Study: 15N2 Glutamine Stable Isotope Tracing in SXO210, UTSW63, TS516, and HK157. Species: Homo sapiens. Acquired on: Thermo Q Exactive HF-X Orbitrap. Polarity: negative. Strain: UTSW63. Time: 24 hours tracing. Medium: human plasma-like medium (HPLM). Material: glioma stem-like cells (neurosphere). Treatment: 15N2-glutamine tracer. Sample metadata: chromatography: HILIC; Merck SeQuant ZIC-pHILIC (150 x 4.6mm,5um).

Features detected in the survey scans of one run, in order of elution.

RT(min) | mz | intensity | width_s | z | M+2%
6.17 | 225.064 | 2.3e5 | 9 | 1 | -
6.17 | 160.061 | 1.9e5 | 7 | - | -
6.17 | 307.067 | 1.1e5 | 12 | - | -
6.17 | 313.039 | 7.2e4 | 9 | - | -
6.17 | 368.919 | 6.2e4 | 26 | - | -
6.17 | 374.968 | 5.7e4 | 8 | - | -
6.17 | 248.918 | 4.8e4 | 6 | - | -
6.17 | 405.044 | 4.1e4 | 6 | - | -
6.19 | 89.040 | 9.0e5 | 5 | - | -
6.19 | 174.002 | 3.1e5 | 8 | - | -
6.19 | 89.028 | 2.5e5 | 5 | - | -
6.19 | 129.017 | 2.0e5 | 7 | - | -
6.19 | 181.015 | 1.5e5 | 30 | - | -
6.19 | 275.012 | 1.2e5 | 8 | - | -
6.19 | 315.096 | 9.8e4 | 5 | - | -
6.19 | 116.050 | 9.6e4 | 12 | - | -
6.19 | 226.994 | 8.0e4 | 8 | - | -
6.19 | 270.975 | 6.6e4 | 6 | - | -
6.19 | 390.942 | 4.9e4 | 9 | - | -
6.19 | 206.967 | 4.7e4 | 6 | - | -
6.19 | 156.998 | 4.6e4 | 15 | - | -
6.19 | 141.026 | 4.4e4 | 50 | - | -
6.19 | 261.041 | 4.2e4 | 9 | - | -
6.21 | 89.021 | 8.6e5 | 5 | - | -
6.21 | 201.038 | 7.8e5 | 6 | - | -
6.21 | 148.043 | 7.1e5 | 8 | 1 | 7
6.21 | 186.045 | 7.0e5 | 5 | - | -
6.21 | 91.028 | 3.4e5 | 7 | - | -
6.21 | 230.046 | 2.6e5 | 8 | - | -
6.21 | 89.020 | 2.4e5 | 6 | - | -
6.21 | 217.011 | 2.2e5 | 5 | - | -
6.21 | 233.021 | 2.2e5 | 9 | - | -
6.21 | 171.015 | 2.1e5 | 9 | 1 | -
6.21 | 115.020 | 2.0e5 | 6 | - | -
6.21 | 231.036 | 1.9e5 | 7 | - | -
6.21 | 193.009 | 1.4e5 | 7 | - | -
6.21 | 157.011 | 1.2e5 | 7 | - | -
6.21 | 247.013 | 1.0e5 | 11 | - | -
6.21 | 290.986 | 1.0e5 | 7 | - | -
6.21 | 133.031 | 9.7e4 | 6 | - | -
6.21 | 208.983 | 9.7e4 | 7 | - | -
6.21 | 224.831 | 9.4e4 | 11 | - | -
6.21 | 112.040 | 9.0e4 | 11 | - | -
6.21 | 151.026 | 9.0e4 | 11 | - | -
6.21 | 189.057 | 8.0e4 | 7 | - | -
6.21 | 292.966 | 7.6e4 | 8 | - | -
6.21 | 320.997 | 7.3e4 | 14 | - | -
6.21 | 253.030 | 6.8e4 | 8 | - | -
6.21 | 146.983 | 6.7e4 | 7 | - | -
6.21 | 190.994 | 5.2e4 | 6 | - | -
6.21 | 260.057 | 5.0e4 | 6 | - | -
6.21 | 372.989 | 4.9e4 | 8 | - | -
6.21 | 192.998 | 4.9e4 | 7 | - | -
6.21 | 335.021 | 4.4e4 | 9 | - | -
6.21 | 329.017 | 4.0e4 | 7 | - | -
6.22 | 129.055 | 2.0e5 | 236 | - | -
6.22 | 157.994 | 1.4e5 | 70 | - | -
6.22 | 211.020 | 1.3e5 | 9 | - | -
6.22 | 224.828 | 8.8e4 | 12 | - | -
6.22 | 105.019 | 6.7e4 | 16 | - | -
6.22 | 189.976 | 4.6e4 | 7 | - | -
6.22 | 261.046 | 4.4e4 | 5 | - | -
6.22 | 269.004 | 4.3e4 | 7 | - | -
6.22 | 314.947 | 4.2e4 | 7 | - | -
6.22 | 277.073 | 4.1e4 | 6 | - | -
6.22 | 357.015 | 4.0e4 | 6 | - | -
6.24 | 213.018 | 1.0e5 | 93 | - | -
6.24 | 318.864 | 5.3e4 | 48 | - | -
6.24 | 330.921 | 4.8e4 | 6 | - | -
6.24 | 141.026 | 4.4e4 | 23 | - | -
6.26 | 140.985 | 2.2e5 | 15 | - | -
6.26 | 400.924 | 9.8e4 | 23 | - | -
6.26 | 129.019 | 6.1e4 | 15 | - | -
6.26 | 156.954 | 5.3e4 | 20 | - | -
6.26 | 321.028 | 4.3e4 | 26 | - | -
6.28 | 166.054 | 5.5e5 | 74 | 1 | -
6.28 | 302.947 | 1.7e5 | 56 | - | -
6.28 | 220.887 | 1.2e5 | 29 | - | -
6.28 | 286.916 | 9.0e4 | 27 | - | -
6.28 | 204.913 | 7.1e4 | 27 | - | -
6.28 | 384.893 | 7.0e4 | 28 | - | -
6.28 | 334.895 | 5.8e4 | 52 | - | -
6.30 | 262.955 | 3.9e5 | 65 | - | -
6.30 | 158.989 | 2.2e5 | 116 | - | -
6.30 | 204.970 | 1.5e5 | 26 | - | -
6.30 | 120.038 | 1.4e5 | 149 | - | -
6.30 | 328.984 | 1.4e5 | 56 | - | -
6.30 | 132.982 | 4.7e4 | 59 | - | -
6.30 | 248.939 | 4.2e4 | 21 | - | -
6.32 | 286.973 | 1.1e5 | 27 | - | -
6.32 | 248.057 | 5.6e4 | 47 | - | -
6.32 | 376.963 | 5.1e4 | 28 | - | -
6.32 | 256.995 | 4.9e4 | 21 | - | -
6.32 | 466.953 | 4.4e4 | 23 | - | -
6.34 | 99.006 | 3.5e5 | 84 | - | -
6.34 | 360.932 | 1.7e5 | 37 | - | -
6.34 | 278.929 | 1.7e5 | 54 | - | -
6.34 | 263.012 | 1.1e5 | 28 | - | -
6.34 | 426.961 | 1.1e5 | 22 | - | -
6.34 | 89.009 | 1.1e5 | 5 | - | -
